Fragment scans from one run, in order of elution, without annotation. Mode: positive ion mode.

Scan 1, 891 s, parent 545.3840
133.0818[14],
249.0723[21],
440.2736[19],
500.2936[22],
504.9619[15],
511.3155[12],
528.3245[15],
545.3878[100]

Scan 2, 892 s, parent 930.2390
168.0637[3],
223.0718[4],
273.2137[2],
283.0562[4],
402.9108[4],
507.0957[2],
629.7433[3],
712.5624[6],
735.9888[3],
761.6054[2],
804.9565[2],
884.7327[3],
885.7682[4],
912.8265[3],
914.3591[4],
915.9156[2],
930.2346[100]

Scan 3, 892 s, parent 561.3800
237.1090[46],
270.1321[56],
283.1158[42],
329.1507[100],
359.2392[46],
516.2985[81]

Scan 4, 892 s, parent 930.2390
225.0583[3],
349.1914[3],
400.2752[5],
463.5363[4],
578.2959[3],
658.7497[4],
673.0021[3],
719.2537[3],
749.8284[3],
757.0500[4],
771.6725[3],
802.3820[3],
871.7800[15],
884.7380[4],
895.7651[3],
912.7052[4],
912.7473[7],
930.2272[100]

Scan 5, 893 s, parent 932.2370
239.1686[1],
373.1042[2],
519.3568[1],
523.8909[1],
599.6320[1],
641.3431[1],
664.1102[1],
664.6318[3],
745.6258[1],
747.5047[2],
848.4676[1],
858.2036[1],
877.7659[3],
881.2889[1],
886.7261[1],
888.5683[2],
890.9386[1],
914.6635[1],
932.2287[100]

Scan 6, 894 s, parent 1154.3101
74.0947[97],
309.0955[100]

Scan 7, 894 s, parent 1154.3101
450.1208[5],
638.0461[8],
673.4179[6],
771.9715[5],
793.2463[5],
883.4637[11],
1111.0978[5],
1142.8494[7],
1154.2955[100]

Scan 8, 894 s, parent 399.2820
139.0814[44],
147.0461[28],
150.0625[22],
177.1181[36],
192.1039[23],
206.9115[31],
266.9962[27],
300.0526[26],
319.0152[100],
342.0179[22],
343.0191[37],
353.1531[22]

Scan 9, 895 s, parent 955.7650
345.1940[2],
384.1320[5],
417.2390[2],
431.0905[2],
575.3846[2],
655.1669[2],
730.9554[2],
786.3635[2],
940.0410[3],
955.7689[100]

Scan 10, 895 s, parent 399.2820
143.0297[33],
150.0830[31],
192.1028[39],
239.0626[30],
249.1416[31],
293.1455[39],
294.0478[31],
325.1290[28],
339.1852[100],
381.1631[28]

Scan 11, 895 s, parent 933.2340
171.1004[2],
243.9517[3],
259.1028[2],
405.2292[1],
618.3840[2],
696.3314[1],
757.5480[4],
760.9423[2],
811.6192[2],
849.0217[1],
880.7496[2],
933.2292[100]

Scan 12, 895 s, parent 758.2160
147.0672[4],
207.0344[4],
221.0856[18],
281.0519[100],
282.0525[15],
295.1074[4],
341.0186[14],
355.0708[21],
356.0731[5],
415.0386[13],
416.0404[3],
429.0908[41],
430.0926[11],
503.1084[47],
504.1094[17],
758.2253[21]

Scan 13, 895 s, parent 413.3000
58.0522[96],
260.9553[100],
326.9669[80],
363.2313[100],
410.9661[72]

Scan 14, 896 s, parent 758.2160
147.0633[3],
147.0713[2],
207.0351[3],
221.0859[15],
281.0518[100],
282.0537[17],
295.1056[2],
341.0211[16],
342.0209[3],
355.0714[19],
356.0740[3],
415.0373[12],
416.0421[4],
429.0888[41],
430.0912[10],
503.1091[46],
504.1100[16],
758.2250[18]

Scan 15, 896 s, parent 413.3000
107.9662[49],
180.0822[100],
192.0104[83],
217.0726[46],
217.1021[49],
249.1839[51],
277.1756[44],
279.0909[46],
326.9602[46]

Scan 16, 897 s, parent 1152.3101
339.7163[5],
374.0974[3],
432.0931[3],
575.2815[5],
580.7241[3],
665.3359[5],
736.0351[3],
739.6648[7],
785.6549[6],
857.8112[4],
955.9866[3],
1027.0822[3],
1034.8732[4],
1132.9526[4],
1134.3486[4],
1135.0251[4],
1152.3112[100]

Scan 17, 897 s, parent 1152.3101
432.0852[2],
596.0084[3],
838.6418[2],
1152.2958[100]

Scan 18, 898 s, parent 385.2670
131.0030[60],
153.0548[70],
195.1081[100],
213.0739[70],
224.9511[60],
231.1411[67],
257.1896[80],
274.1264[63],
283.0974[67],
337.9463[77],
339.1904[80],
341.0204[67],
345.0257[80],
351.1568[60],
365.2480[93]

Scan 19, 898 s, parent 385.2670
119.0832[80],
136.0540[80],
181.0779[72],
259.0694[72],
284.2022[100],
301.1482[80],
328.9832[84],
330.2202[76]

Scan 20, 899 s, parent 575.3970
498.2487[4],
516.1645[6],
535.2574[5],
575.4045[100]

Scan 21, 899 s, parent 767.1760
59.0520[3],
314.7459[3],
398.9945[3],
481.4294[4],
497.3466[3],
502.1211[4],
504.1013[4],
601.4329[3],
632.2697[3],
727.5009[9],
767.1754[100]

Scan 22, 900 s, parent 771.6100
192.1701[7],
285.1875[6],
596.1103[6],
604.3721[11],
640.0591[5],
666.9131[5],
709.2433[5],
771.6053[100]

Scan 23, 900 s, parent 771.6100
300.9406[3],
415.0817[4],
513.9267[3],
599.5205[4],
739.1385[4],
754.5034[3],
756.9416[3],
771.6172[100]

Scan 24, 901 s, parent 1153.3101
1095.9813[6],
1153.3120[100]

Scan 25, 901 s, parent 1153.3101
363.9757[5],
704.1724[11],
842.5421[3],
884.0285[2],
1058.1841[6],
1153.2928[100]

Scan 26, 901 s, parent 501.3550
130.0581[36],
133.9813[26],
147.0523[48],
165.0907[36],
205.0944[28],
225.1379[39],
244.2237[29],
277.1606[61],
295.1730[67],
296.1737[29],
326.9743[100],
385.9850[28],
390.1319[43],
418.9672[35]

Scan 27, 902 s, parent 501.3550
80.9458[48],
135.0812[77],
165.0371[59],
231.0706[84],
247.0977[43],
250.9516[41],
281.0550[57],
295.1765[41],
295.1875[100],
297.1096[46],
381.8650[50],
429.2010[52],
433.3162[57],
461.3377[48],
474.2769[43]

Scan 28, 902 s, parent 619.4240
132.9806[7],
341.2823[11],
381.0913[6],
494.9463[8],
536.9906[7],
603.3104[6],
619.4317[100]

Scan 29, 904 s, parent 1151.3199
353.0379[27],
371.1255[35],
373.1044[30],
447.1226[100],
874.0960[27],
916.0015[33],
1092.9867[32],
1141.3328[29]

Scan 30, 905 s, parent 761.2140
147.0600[8],
147.0714[7],
207.0398[13],
209.0341[11],
221.0835[19],
222.0970[19],
281.0526[100],
282.0500[41],
282.0612[30],
283.0497[77],
284.0510[26],
297.1098[12],
297.1210[15],
341.0229[19],
343.0208[26],
344.0135[32],
345.0089[7],
355.0757[18],
356.0732[10],
357.0756[19],
358.0659[11],
418.0307[11],
418.0503[9],
419.0364[10],
429.0853[23],
430.0901[28],
431.0844[63],
432.0867[43],
433.0821[7],
433.0989[10],
504.1225[21],
505.1077[47],
506.0973[15],
506.1154[44],
507.0957[36],
649.0575[17]

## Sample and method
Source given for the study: cover crops
Preparation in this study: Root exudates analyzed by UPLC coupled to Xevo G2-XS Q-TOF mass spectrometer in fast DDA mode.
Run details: material: root exudate
Project: CoverCrop RootExudates LCMS/MS DDA
